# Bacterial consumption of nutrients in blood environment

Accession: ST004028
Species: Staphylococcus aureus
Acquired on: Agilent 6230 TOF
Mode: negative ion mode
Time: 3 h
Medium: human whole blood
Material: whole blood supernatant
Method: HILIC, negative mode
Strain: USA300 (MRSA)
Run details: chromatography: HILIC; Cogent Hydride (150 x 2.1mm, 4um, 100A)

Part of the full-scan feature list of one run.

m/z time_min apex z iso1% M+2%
432.856 9.05 3.6e4 - - -
820.713 9.05 2.0e4 - - -
904.674 9.05 1.4e4 - - -
894.652 9.05 6.6e3 - - -
838.689 9.06 1.2e4 - - -
1056.621 9.06 7.9e3 - - -
1140.579 9.06 6.2e3 1 68 -
828.675 9.08 7.3e3 - - -
464.804 9.10 1.4e4 - - -
518.816 9.10 1.2e4 - - -
670.766 9.10 1.1e4 1 32 29
434.855 9.10 1.1e4 - - -
1004.611 9.10 9.4e3 - - -
921.655 9.10 6.9e3 - - -
686.741 9.11 1.3e4 - - -
684.740 9.13 2.5e4 - - -
1038.014 9.13 6.2e3 - - -
616.752 9.15 2.0e4 - - -
852.663 9.15 1.5e4 - - -
770.705 9.15 1.3e4 - - -
754.728 9.15 1.2e4 - - -
936.626 9.15 1.0e4 1 42 -
448.829 9.16 3.5e4 - - -
668.765 9.16 2.8e4 - - -
752.727 9.16 2.6e4 - - -
768.701 9.16 2.1e4 - - -
836.688 9.16 2.0e4 - - -
700.714 9.16 1.6e4 1 29 -
920.651 9.16 1.6e4 - - -
854.668 9.16 1.1e4 - - -
214.919 9.16 1.1e4 - - -
702.724 9.16 9.5e3 - - -
868.642 9.16 8.5e3 - - -
760.689 9.16 7.8e3 - - -
956.671 9.16 7.7e3 - - -
1088.573 9.16 7.2e3 - - -
600.778 9.18 3.0e4 - - -
940.642 9.18 1.2e4 1 72 43
1006.615 9.18 7.7e3 - - -
366.867 9.20 1.3e4 - - -
922.653 9.20 1.0e4 1 42 -
938.632 9.20 7.6e3 - - -
207.090 9.20 6.4e3 - - -
380.842 9.21 2.2e4 - - -
786.688 9.21 9.7e3 - - -
1072.598 9.21 8.1e3 - - -
990.637 9.21 7.6e3 - - -
632.728 9.21 7.3e3 - - -
744.710 9.21 6.7e3 - - -
1020.593 9.21 6.3e3 - - -
676.726 9.21 6.2e3 - - -
90.122 9.23 8.9e3 - - -
758.681 9.23 7.3e3 - - -
466.804 9.23 6.2e3 - - -
282.906 9.25 1.2e4 - - -
1022.596 9.25 1.1e4 - - -
618.754 9.25 1.1e4 - - -
548.766 9.25 9.1e3 - - -
1037.998 9.25 6.9e3 - - -
145.960 9.25 6.8e3 - - -
302.998 9.26 3.7e4 - - -
784.678 9.26 1.3e4 1 38 -
298.880 9.26 9.2e3 - - -
111.858 9.26 8.2e3 - - -
844.654 9.26 6.1e3 - - -
296.881 9.28 3.6e4 - - -
516.817 9.28 3.3e4 - - -
130.957 9.28 2.8e4 - - -
532.791 9.28 2.5e4 1 18 -
870.653 9.28 6.4e3 - - -
685.747 9.28 6.3e3 - - -
632.731 9.28 6.3e3 - - -
382.842 9.30 8.3e3 - - -
837.692 9.30 7.0e3 - - -
910.631 9.30 6.2e3 - - -
96.969 9.30 6.1e3 - - -
450.829 9.33 1.2e4 - - -
878.674 9.33 6.9e3 - - -
302.003 9.38 1.4e4 - - -
534.791 9.38 1.1e4 - - -
118.930 9.40 1.7e4 - - -
234.103 9.40 6.8e3 - - -
786.692 9.41 7.2e3 - - -
753.732 9.43 7.6e3 - - -
602.777 9.45 1.3e4 - - -
331.001 9.45 1.2e4 - - -
742.701 9.45 8.3e3 - - -
674.718 9.45 7.1e3 - - -
912.638 9.46 6.8e3 - - -
1023.612 9.48 6.1e3 - - -
332.996 9.50 9.6e3 - - -
182.988 9.50 9.2e3 - - -
198.946 9.51 1.4e4 - - -
574.779 9.51 8.5e3 - - -
592.751 9.51 6.5e3 - - -
240.089 9.53 8.8e3 - - -
354.841 9.53 7.5e3 - - -
120.927 9.53 7.5e3 - - -
304.000 9.53 6.6e3 - - -
136.994 9.55 7.5e3 - - -
154.977 9.58 1.3e4 - - -
1037.995 9.58 8.5e3 - - -
812.695 9.58 6.9e3 - - -
726.725 9.60 9.8e3 - - -
826.665 9.60 8.4e3 - - -
728.735 9.61 6.5e3 - - -
332.993 9.63 8.4e3 - - -
438.803 9.63 6.9e3 - - -
658.740 9.65 8.1e3 - - -
810.690 9.65 8.0e3 - - -
590.752 9.65 7.5e3 - - -
506.791 9.65 7.3e3 - - -
940.661 9.70 6.4e3 - - -
1023.103 9.70 6.1e3 - - -
269.091 9.73 1.0e4 - - -
144.920 9.73 8.9e3 - - -
265.093 9.75 1.1e4 - - -
660.744 9.75 6.4e3 - - -
239.016 9.76 1.8e4 - - -
223.078 9.76 1.0e4 - - -
214.917 9.78 6.3e3 - - -
90.128 9.80 1.0e4 - - -
276.973 9.80 8.0e3 - - -
340.232 9.80 7.9e3 - - -
260.998 9.80 7.4e3 - - -
428.920 9.81 6.2e3 - - -
250.131 9.83 7.9e3 - - -
956.684 9.85 6.6e3 - - -
296.975 9.85 6.1e3 - - -
181.979 9.86 1.3e4 - - -
862.690 9.86 6.1e3 - - -
170.945 9.88 1.1e4 - - -
722.777 9.88 6.7e3 - - -
422.829 9.90 7.6e3 - - -
226.058 9.90 7.1e3 - - -
642.766 9.91 8.5e3 - - -
270.879 9.91 8.3e3 - - -
515.388 9.91 8.0e3 - - -
322.895 9.91 6.9e3 - - -
266.934 9.93 1.2e4 - - -
338.868 9.93 9.1e3 - - -
1022.611 9.93 8.9e3 - - -
728.733 9.93 6.4e3 - - -
111.857 9.95 1.0e4 - - -
254.954 9.95 9.0e3 - - -
251.096 9.95 7.4e3 - - -
90.130 9.96 1.2e4 - - -
198.011 9.96 1.0e4 - - -
242.020 9.96 7.4e3 - - -
576.778 9.96 6.8e3 - - -
362.940 9.98 6.9e3 - - -
301.067 10.00 1.6e4 - - -
182.988 10.00 1.1e4 - - -
194.099 10.00 1.0e4 - - -
105.960 10.01 8.3e3 - - -
256.129 10.01 7.6e3 - - -
492.815 10.01 6.1e3 - - -
560.803 10.01 6.1e3 - - -
220.940 10.03 1.5e4 - - -
253.096 10.03 1.1e4 - - -
710.753 10.03 8.3e3 - - -
872.724 10.03 7.2e3 - - -
561.393 10.03 6.8e3 - - -
262.089 10.05 1.9e4 - - -
404.266 10.05 9.1e3 - - -
250.125 10.05 9.0e3 - - -
226.055 10.05 7.2e3 - - -
66.000 10.05 6.9e3 - - -
712.756 10.06 6.2e3 - - -
298.151 10.08 2.0e4 - - -
138.018 10.08 1.9e4 - - -
213.938 10.08 1.7e4 - - -
788.765 10.08 1.1e4 - - -
490.817 10.08 9.5e3 - - -
275.162 10.08 6.7e3 - - -
644.768 10.10 6.2e3 - - -
112.040 10.13 2.9e4 - - -
403.263 10.13 2.6e4 - - -
217.015 10.13 7.8e3 - - -
331.003 10.13 6.1e3 - - -
151.050 10.15 3.0e4 - - -
144.922 10.15 1.8e4 - - -
366.138 10.15 1.7e4 - - -
155.005 10.16 9.2e3 - - -
364.087 10.18 2.4e4 - - -
240.087 10.18 1.5e4 - - -
260.998 10.18 1.3e4 - - -
211.082 10.18 9.3e3 - - -
412.946 10.18 7.6e3 - - -
198.949 10.20 1.0e4 - - -
177.064 10.20 9.5e3 - - -
276.972 10.20 9.3e3 - - -
480.132 10.20 8.5e3 - - -
265.940 10.20 8.2e3 - - -
251.099 10.20 8.2e3 - - -
344.963 10.20 8.2e3 - - -
328.985 10.20 7.7e3 - - -
350.897 10.20 7.1e3 - - -
486.872 10.20 6.6e3 - - -
211.969 10.20 6.1e3 - - -
